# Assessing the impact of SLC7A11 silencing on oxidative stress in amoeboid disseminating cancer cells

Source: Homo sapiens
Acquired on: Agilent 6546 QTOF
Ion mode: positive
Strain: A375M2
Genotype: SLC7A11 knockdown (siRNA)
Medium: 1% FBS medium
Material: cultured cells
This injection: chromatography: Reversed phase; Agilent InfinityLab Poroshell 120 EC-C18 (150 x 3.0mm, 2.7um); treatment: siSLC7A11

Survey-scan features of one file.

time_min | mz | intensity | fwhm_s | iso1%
12.46 | 1024.327 | 1.0e4 | 10 | -
12.46 | 1043.920 | 1.0e4 | 14 | -
12.46 | 852.284 | 1.0e4 | 16 | 81
12.46 | 1321.900 | 1.0e4 | 18 | -
12.46 | 1305.289 | 9.9e3 | 14 | -
12.46 | 1463.755 | 9.9e3 | 4 | -
12.46 | 1043.828 | 9.4e3 | 11 | -
12.46 | 945.854 | 9.4e3 | 7 | -
12.46 | 1040.432 | 9.3e3 | 16 | -
12.46 | 1143.139 | 9.3e3 | 14 | -
12.46 | 1162.684 | 9.2e3 | 6 | -
12.46 | 1485.897 | 9.1e3 | 14 | -
12.46 | 1305.151 | 9.0e3 | 11 | -
12.46 | 1138.032 | 8.8e3 | 17 | -
12.46 | 1324.528 | 8.8e3 | 9 | -
12.46 | 1042.026 | 8.8e3 | 12 | 139
12.46 | 933.122 | 8.8e3 | 14 | -
12.46 | 1488.603 | 8.8e3 | 11 | -
12.46 | 1463.327 | 8.7e3 | 13 | -
12.46 | 1322.157 | 8.4e3 | 16 | -
12.46 | 1175.029 | 8.3e3 | 15 | -
12.46 | 949.293 | 8.0e3 | 10 | -
12.46 | 1143.474 | 7.9e3 | 17 | -
12.46 | 1463.601 | 7.9e3 | 6 | -
12.46 | 1177.802 | 7.9e3 | 9 | -
12.46 | 1044.019 | 7.9e3 | 12 | -
12.46 | 949.384 | 7.6e3 | 7 | -
12.46 | 1046.315 | 7.5e3 | 13 | -
12.46 | 1158.466 | 7.5e3 | 9 | 115
12.46 | 1175.356 | 7.3e3 | 11 | -
12.46 | 1179.797 | 7.2e3 | 12 | -
12.46 | 1044.033 | 7.2e3 | 7 | -
12.46 | 852.700 | 6.9e3 | 10 | -
12.46 | 1022.688 | 6.8e3 | 7 | 252
12.46 | 1177.363 | 6.6e3 | 8 | 132
12.46 | 1142.584 | 6.5e3 | 7 | -
12.46 | 1048.219 | 6.3e3 | 11 | -
12.48 | 931.667 | 2.2e4 | 12 | -
12.48 | 1460.187 | 2.2e4 | 11 | -
12.48 | 1460.044 | 2.1e4 | 12 | -
12.48 | 931.484 | 1.9e4 | 9 | -
12.48 | 931.757 | 1.8e4 | 14 | -
12.48 | 931.576 | 1.8e4 | 10 | -
12.48 | 1022.132 | 1.8e4 | 6 | 72
12.48 | 1277.415 | 1.8e4 | 10 | -
12.48 | 1485.614 | 1.6e4 | 13 | -
12.48 | 1485.466 | 1.6e4 | 9 | -
12.48 | 1157.917 | 1.6e4 | 9 | -
12.48 | 1460.767 | 1.6e4 | 11 | -
12.48 | 1138.144 | 1.5e4 | 13 | 184
12.48 | 1302.659 | 1.4e4 | 8 | -
12.48 | 852.196 | 1.4e4 | 10 | -
12.48 | 1140.477 | 1.3e4 | 10 | 110
12.48 | 1140.360 | 1.3e4 | 15 | 128
12.48 | 1304.527 | 1.3e4 | 13 | 106
12.48 | 1159.810 | 1.3e4 | 10 | -
12.48 | 945.484 | 1.2e4 | 10 | -
12.48 | 1138.157 | 1.2e4 | 10 | -
12.48 | 1157.805 | 1.2e4 | 13 | 110
12.48 | 931.394 | 1.2e4 | 11 | -
12.48 | 1044.122 | 1.1e4 | 8 | 80
12.48 | 1160.140 | 1.1e4 | 15 | -
12.48 | 1156.032 | 1.1e4 | 14 | -
12.48 | 1322.034 | 1.1e4 | 15 | -
12.48 | 947.663 | 1.1e4 | 8 | -
12.48 | 852.277 | 1.1e4 | 7 | -
12.48 | 930.215 | 1.1e4 | 5 | -
12.48 | 1039.944 | 1.1e4 | 10 | -
12.48 | 1023.056 | 1.1e4 | 11 | -
12.48 | 1025.232 | 1.1e4 | 10 | 94
12.48 | 1157.693 | 1.1e4 | 14 | 151
12.48 | 1143.364 | 1.0e4 | 10 | -
12.48 | 945.838 | 1.0e4 | 13 | -
12.48 | 1159.581 | 9.8e3 | 15 | 116
12.48 | 1282.408 | 9.8e3 | 16 | 109
12.48 | 931.302 | 9.7e3 | 8 | -
12.48 | 1143.253 | 9.5e3 | 11 | -
12.48 | 1485.034 | 9.0e3 | 14 | 83
12.48 | 1180.028 | 9.0e3 | 14 | -
12.48 | 1281.157 | 9.0e3 | 15 | -
12.48 | 1140.036 | 8.8e3 | 13 | 111
12.48 | 1135.481 | 8.8e3 | 22 | 76
12.48 | 1321.786 | 8.7e3 | 23 | 89
12.48 | 1029.129 | 8.7e3 | 9 | -
12.48 | 1463.461 | 8.7e3 | 17 | -
12.48 | 933.388 | 8.6e3 | 9 | -
12.48 | 1488.747 | 8.5e3 | 10 | -
12.48 | 1039.723 | 8.4e3 | 7 | 197
12.48 | 1283.526 | 8.1e3 | 11 | -
12.48 | 854.026 | 8.0e3 | 14 | -
12.48 | 1463.478 | 8.0e3 | 8 | -
12.48 | 1324.648 | 7.9e3 | 14 | -
12.48 | 854.200 | 7.8e3 | 20 | -
12.48 | 1459.759 | 7.8e3 | 11 | -
12.48 | 1162.917 | 7.5e3 | 11 | -
12.48 | 1160.153 | 7.5e3 | 10 | 130
12.48 | 1040.633 | 7.4e3 | 15 | -
12.48 | 1510.597 | 7.1e3 | 12 | -
12.48 | 855.442 | 7.0e3 | 6 | -
12.48 | 1488.617 | 7.0e3 | 13 | -
